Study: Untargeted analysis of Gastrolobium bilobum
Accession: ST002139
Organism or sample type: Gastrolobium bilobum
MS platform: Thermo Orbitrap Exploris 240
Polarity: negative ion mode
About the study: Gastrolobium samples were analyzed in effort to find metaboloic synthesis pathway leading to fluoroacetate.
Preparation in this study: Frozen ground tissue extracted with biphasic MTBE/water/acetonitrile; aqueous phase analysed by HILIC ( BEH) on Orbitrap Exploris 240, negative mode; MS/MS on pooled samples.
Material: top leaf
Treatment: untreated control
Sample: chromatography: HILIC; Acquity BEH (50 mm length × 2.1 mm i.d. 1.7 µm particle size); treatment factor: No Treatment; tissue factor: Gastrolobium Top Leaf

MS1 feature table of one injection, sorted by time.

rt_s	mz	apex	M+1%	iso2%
16	271.1551	8.2e4	-	-
16	330.2367	6.9e4	-	-
16	470.1657	6.8e4	-	-
16	117.0193	4.1e5	-	-
16	237.9938	4.0e5	-	-
16	221.0820	3.9e5	-	-
16	438.1772	2.5e5	-	-
16	364.0100	2.4e5	-	-
16	213.1133	2.3e5	-	-
16	199.0975	2.3e5	-	-
16	99.0088	2.2e5	-	-
16	374.1452	1.5e5	-	-
16	72.9931	1.5e5	-	-
16	165.0192	1.5e5	-	-
16	115.0037	1.4e5	-	-
16	261.1343	1.1e5	-	-
16	227.0604	1.1e5	-	-
16	297.0980	1.0e5	-	-
16	111.0087	9.6e4	-	-
16	172.0613	6.0e4	-	-
16	159.0663	6.2e5	-	-
16	429.2177	6.0e5	-	-
16	369.1213	5.3e5	-	-
16	301.1342	4.9e5	-	-
16	93.0079	4.6e5	-	-
16	291.1053	4.3e5	-	-
16	169.0143	3.1e5	-	-
16	211.1339	2.9e5	-	-
16	196.0615	2.8e5	-	-
16	229.1081	2.1e5	-	-
16	323.1163	1.9e5	-	-
16	293.1020	1.4e5	-	-
16	129.0921	1.4e5	-	-
16	283.0823	1.4e5	-	-
16	419.1177	8.8e4	-	-
17	355.1102	5.3e5	-	-
17	243.1238	3.5e5	-	-
17	269.1312	3.1e5	-	-
17	401.0591	1.9e5	-	-
17	207.0510	1.7e5	-	-
17	87.0200	1.0e5	-	-
17	433.1263	2.6e5	-	-
17	439.1942	1.7e5	-	-
17	224.0412	8.7e4	-	-
17	79.9578	8.5e4	-	-
17	145.0143	8.0e4	-	-
17	355.1422	7.1e4	-	-
17	205.0353	3.6e5	-	-
17	279.0105	2.9e5	-	-
17	142.9986	2.9e5	-	-
17	243.0091	2.8e5	-	-
17	369.0250	2.6e5	-	-
17	254.0153	1.6e5	-	-
17	323.1281	1.4e5	-	-
17	409.1701	9.3e4	-	-
17	373.0011	9.0e4	-	-
17	145.0871	8.1e4	-	-
17	367.1068	6.6e4	-	-
17	68.0142	6.3e4	-	-
17	132.8679	6.4e5	-	-
17	134.8652	4.8e5	-	-
17	375.0211	2.9e5	-	-
17	377.0188	2.3e5	-	-
17	441.1126	2.1e5	-	-
17	224.9088	2.1e5	-	-
17	259.0936	1.8e5	-	-
17	261.0780	1.7e5	-	-
17	276.0837	1.5e5	-	-
17	155.8742	1.3e5	-	-
17	213.9167	9.5e4	-	-
17	214.0357	9.4e4	-	-
17	345.9820	8.8e4	-	-
17	359.0894	7.9e4	-	-
17	199.0069	7.8e4	-	-
17	88.0040	5.9e4	-	-
17	206.0419	5.3e5	-	-
17	143.0462	5.0e5	-	-
17	337.1441	3.5e5	-	-
17	361.0843	2.9e5	-	-
17	339.0206	2.5e5	-	-
17	278.0681	2.2e5	-	-
17	168.8871	2.2e5	-	-
17	136.8630	2.2e5	-	-
17	195.9059	1.7e5	-	-
17	257.0392	1.7e5	-	-
17	143.8652	1.3e5	-	-
17	102.9488	1.2e5	-	-
17	157.8718	8.6e4	-	-
17	292.8962	7.6e4	-	-
17	159.8868	7.5e4	-	-
17	170.8842	6.7e4	-	-
17	242.8990	5.9e4	-	-
17	362.8753	5.8e4	-	-
17	191.8551	6.1e5	-	-
17	179.0350	5.6e5	11	-
17	243.8990	5.0e5	-	-
17	212.8847	4.3e5	-	-
17	185.8657	3.5e5	-	-
17	164.8361	3.3e5	-	-
17	377.0701	3.2e5	-	-
17	239.9037	2.5e5	-	-
17	141.8681	2.2e5	-	-
17	559.3123	2.1e5	-	-
17	245.8950	2.0e5	-	-
17	240.9021	1.5e5	-	-
17	188.9331	1.5e5	-	-
17	457.1746	1.1e5	-	-
17	356.0109	9.1e4	-	-
17	307.1334	8.7e4	-	-
17	386.8412	7.8e4	-	-
17	207.0774	7.4e4	-	-
17	256.0859	7.2e4	-	-
17	122.8944	6.1e4	-	-
17	407.0078	6.0e4	-	-
17	194.9243	5.5e4	-	-
17	163.9858	5.4e4	-	-
17	213.8833	1.2e5	-	-
17	189.9316	1.2e5	-	-
17	366.8573	8.7e4	-	-
17	210.8673	8.4e4	-	-
17	265.8772	8.3e4	-	-
17	216.0877	8.1e4	-	-
17	159.8787	6.7e4	-	-
17	435.1874	6.3e4	-	-
17	294.0420	5.9e4	-	-
18	84.9512	3.3e5	-	-
18	576.3024	1.3e5	-	-
18	169.9288	1.3e5	-	-
18	336.8589	7.7e4	-	-
18	170.8709	7.0e4	-	-
18	146.0347	6.3e4	-	-
18	158.8467	5.9e4	-	-
18	167.9318	2.8e5	-	-
18	197.8898	2.0e5	-	-
18	145.9498	9.1e4	-	-
18	256.9707	8.3e4	-	-
18	341.8358	5.4e4	-	-
18	339.8382	1.3e5	-	-
18	175.9812	8.1e4	-	-
18	560.3159	5.6e4	-	-
18	161.0456	5.5e4	-	-
18	258.9159	1.3e5	-	-
18	275.9060	7.3e4	-	-
18	165.0226	7.3e4	-	-
18	71.0138	2.0e5	-	-
18	199.9813	1.3e5	-	-
18	237.0769	6.8e4	-	-
18	227.0598	5.9e4	-	-
18	257.8192	1.9e5	-	-
18	280.0310	1.7e5	-	-
19	171.9469	6.1e4	-	-
19	394.0563	2.1e5	16	-
19	177.9031	6.0e4	-	-
19	213.8794	1.0e5	-	-
19	197.9632	1.5e5	-	-
19	99.9258	8.8e4	-	-
19	142.9290	6.6e4	-	-
19	338.0732	1.6e5	-	-
19	101.9338	1.4e5	-	-
19	180.8997	1.2e5	-	-
19	118.9242	6.7e4	-	-
19	101.9415	5.1e4	-	-
19	207.0510	1.6e5	-	-
19	134.8946	1.1e5	-	-
19	115.9207	8.1e4	-	-
20	173.9262	3.7e5	-	-
20	184.0615	1.9e5	-	-
20	129.9364	1.8e5	-	-
20	287.0385	1.5e5	-	-
20	287.0227	8.7e4	-	-
20	349.8672	7.3e4	-	-
20	273.8912	6.8e4	-	-
20	285.9085	5.6e4	-	-
20	145.9236	1.8e5	-	-
20	194.9058	1.5e5	-	-
20	343.2127	1.3e5	24	-
20	327.0453	1.1e5	-	-
20	98.9392	7.5e4	-	-
20	187.9418	6.4e5	-	-
20	236.0412	4.3e5	10	-
20	209.0222	3.7e5	13	29
20	229.9372	3.5e5	6	-
20	227.0328	2.0e5	-	-
20	254.0518	1.9e5	-	-
20	233.9295	1.6e5	-	-
20	336.0809	1.5e5	-	-
20	208.9858	1.2e5	-	-
20	293.1764	6.3e4	-	-
20	249.9422	5.3e4	-	-
20	237.0616	2.4e5	12	-
20	350.0519	1.2e5	-	-
20	229.0299	8.5e4	-	-
20	388.9965	8.4e4	-	-
20	373.0332	7.9e4	-	-
20	87.0087	7.5e4	-	-
20	188.9418	7.4e4	-	-
20	57.9757	5.7e4	-	-
20	325.0485	3.6e5	22	-
20	357.0592	1.6e5	25	-
20	310.1226	5.4e4	-	-
21	377.1065	1.3e5	-	-
21	137.0357	1.1e5	-	-
21	305.0491	7.7e4	-	-
21	403.0647	1.6e5	17	-
21	326.1093	4.4e5	14	-
21	309.1192	3.9e5	-	-
21	299.0903	1.5e5	-	-
21	325.1844	1.4e5	22	-
21	228.9941	3.9e5	-	-
21	117.0557	1.6e5	-	-
21	510.0888	3.2e5	23	-
21	311.1687	1.9e5	26	-
21	372.0937	7.7e4	-	-
21	199.9781	5.9e4	-	-
21	335.8911	5.3e4	-	-
21	415.1975	1.5e5	26	-
21	164.0353	8.1e4	-	-
21	181.0143	6.0e4	-	-
21	340.1185	2.5e5	13	-
21	389.1244	1.7e5	21	-
21	97.0659	1.6e5	-	-
21	297.1530	1.1e5	-	-
21	241.0121	8.6e4	-	-
21	452.1200	5.4e4	-	-
21	277.1228	5.1e4	-	-
22	287.0021	1.9e5	-	-
22	241.9888	8.1e4	-	-
22	299.0774	7.3e4	-	-
22	258.9915	6.9e4	-	-
22	242.0285	6.3e4	-	-
22	173.0819	5.6e5	12	-
22	245.0965	2.5e5	14	-
22	432.1874	2.1e5	23	-
22	268.0310	1.8e5	-	-
22	101.0244	1.2e5	-	-
22	319.0283	1.2e5	-	-
22	308.0922	1.1e5	-	-
22	113.0608	8.9e4	-	-
22	405.1688	5.5e4	-	-
22	243.1238	5.2e4	-	-
22	362.0729	2.0e5	14	-
22	173.0092	9.2e4	-	-
22	200.0200	9.0e4	-	-
22	169.8341	7.2e4	-	-
22	244.0440	6.7e4	-	-
22	137.0244	5.5e4	-	-
22	136.8631	1.2e5	-	-
22	227.0541	9.0e4	-	-
22	235.9970	6.6e4	-	-
22	167.0543	8.6e4	-	-
22	424.1364	5.3e4	-	-
22	71.0138	2.7e5	-	-
22	314.0130	1.6e5	-	-
23	143.0350	1.3e5	-	-
23	257.0779	6.3e4	-	-
23	68.9957	9.3e4	-	-
23	303.0834	7.2e4	-	-
23	397.0752	3.9e5	16	-
23	448.1825	3.7e5	25	-
23	261.0228	2.4e5	-	-
23	320.0736	1.6e5	-	-
23	407.1842	1.0e5	23	31
23	485.2009	8.3e4	-	-
23	230.0281	7.9e4	-	-
23	429.1405	7.4e4	-	-
23	99.0451	7.3e4	-	-
23	169.0506	5.5e4	-	-
23	434.2033	6.6e5	20	-
23	417.2132	4.5e5	22	-
23	431.1923	2.2e5	-	-
23	101.0608	1.1e5	-	-
23	293.0879	7.2e4	-	-
23	421.1637	6.7e4	-	-
23	319.0588	5.9e5	15	28
23	82.9541	2.0e5	-	-
23	183.0065	1.5e5	-	-
23	283.0824	1.1e5	-	-
23	84.9512	7.6e4	-	-
23	244.9757	6.5e4	-	-
23	193.0354	3.8e5	-	-
23	311.0197	7.3e4	-	-
23	167.9317	7.0e4	-	-
23	210.0255	2.9e5	-	-
23	132.8679	2.9e5	-	-
23	211.0612	5.9e4	-	-
24	171.0663	2.1e5	-	-
24	217.0652	6.7e4	-	-
24	143.8652	6.0e4	-	-
24	420.1513	2.5e5	19	-
24	185.8656	1.3e5	-	-
24	199.9812	5.4e4	-	-
24	307.1035	5.3e4	-	-
24	215.0924	1.0e5	-	-
24	129.9758	9.3e4	-	-
24	124.9840	3.6e5	-	-
24	191.8551	2.4e5	-	-
24	403.1609	1.0e5	-	-
24	187.0612	9.9e4	-	-
24	110.9758	7.5e4	-	-
24	265.8773	5.4e4	-	-
24	355.0756	1.4e5	-	-
24	277.0596	1.3e5	-	-
24	141.8681	9.8e4	-	-
24	248.0176	6.5e4	-	-
24	182.0459	6.1e4	-	-
24	319.1663	1.6e5	-	-
24	299.8664	1.5e5	-	-
24	366.8573	1.0e5	-	-
24	250.0567	7.6e4	-	-
25	257.8192	5.4e5	-	-
25	255.8223	5.0e5	-	-
25	212.8847	4.4e5	-	-
25	207.9186	3.2e5	-	-
25	197.8079	2.1e5	-	-
25	259.8159	1.5e5	-	-
25	297.8691	1.3e5	-	-
25	199.8050	1.1e5	-	-
25	194.8557	1.1e5	-	-
25	342.9505	9.1e4	-	-
25	196.8532	8.2e4	-	-
25	170.8842	8.1e4	-	-
25	122.8944	6.8e4	-	-
25	249.1529	6.3e4	-	-
25	229.9010	5.9e4	-	-
25	224.9088	5.0e5	-	-
25	186.8976	3.0e5	-	-
25	168.8871	2.3e5	-	-
25	213.8835	2.1e5	-	-
25	222.8299	1.8e5	-	-
25	261.8925	1.5e5	-	-
25	292.8962	1.3e5	-	-
25	188.8947	1.0e5	-	-
25	383.8471	8.5e4	-	-
25	282.8411	1.5e5	-	-
25	197.8523	6.1e4	-	-
25	278.0885	5.4e4	-	-
25	180.9189	5.2e4	-	-
25	221.8745	4.0e5	-	-
25	224.8271	2.7e5	-	-
25	231.0373	2.6e5	-	-
25	284.8379	1.6e5	-	-
25	226.9091	1.5e5	-	-
25	237.8864	9.7e4	-	-
25	226.8240	9.2e4	-	-
25	369.8709	8.1e4	-	-
25	382.1621	5.0e5	21	-
25	249.8489	5.0e5	-	-
25	168.0414	2.7e5	-	-
25	179.0350	2.1e5	-	-
25	326.0729	1.1e5	-	-
25	315.1088	8.6e4	-	-
25	251.8459	3.3e5	-	-
25	223.8723	3.0e5	-	-
25	237.0363	1.3e5	-	-
25	174.0407	1.2e5	-	-
25	184.0323	9.4e4	-	-
25	262.9654	5.9e4	-	-
25	165.0190	2.0e5	-	-
25	347.9021	1.0e5	-	-
25	60.4744	6.3e4	-	-
26	159.8869	2.5e5	-	-
26	426.1155	2.4e5	-	-
26	357.9377	1.6e5	-	-
26	68.0016	1.4e5	-	-
26	60.4751	1.2e5	-	-
26	246.9273	1.1e5	-	-
26	201.9061	1.1e5	-	-
26	337.8786	2.6e5	-	-
26	344.9531	1.5e5	-	-
26	438.2345	7.1e4	-	-
26	183.0371	6.4e5	-	-
26	341.9428	4.5e5	-	-
26	161.0819	2.3e5	-	-
26	169.0215	1.5e5	-	-
26	251.8896	1.4e5	-	-
26	212.9109	6.9e4	-	-
26	63.9926	6.2e5	-	-
26	103.9209	1.8e5	-	-
26	339.9845	1.4e5	-	-
26	211.9213	1.1e5	-	-
26	433.2076	8.1e4	-	-
26	234.8556	7.9e4	-	-
26	165.0193	5.4e5	-	-
26	149.9135	3.0e5	-	-
26	258.9017	2.5e5	-	-
26	278.8650	2.3e5	-	-
26	227.0546	1.8e5	-	-
26	323.9534	1.4e5	-	-
26	290.9082	9.9e4	-	-
26	373.8088	9.2e4	-	-
26	480.0784	8.8e4	-	-
26	260.8974	3.3e5	-	-
26	269.9064	2.2e5	-	-
26	193.9107	1.9e5	-	-
26	177.9085	1.2e5	-	-
26	368.9662	1.2e5	-	-
26	416.8202	9.7e4	-	-
27	231.9431	6.4e5	-	-
27	259.8778	3.7e5	-	-
27	163.9120	1.4e5	-	-
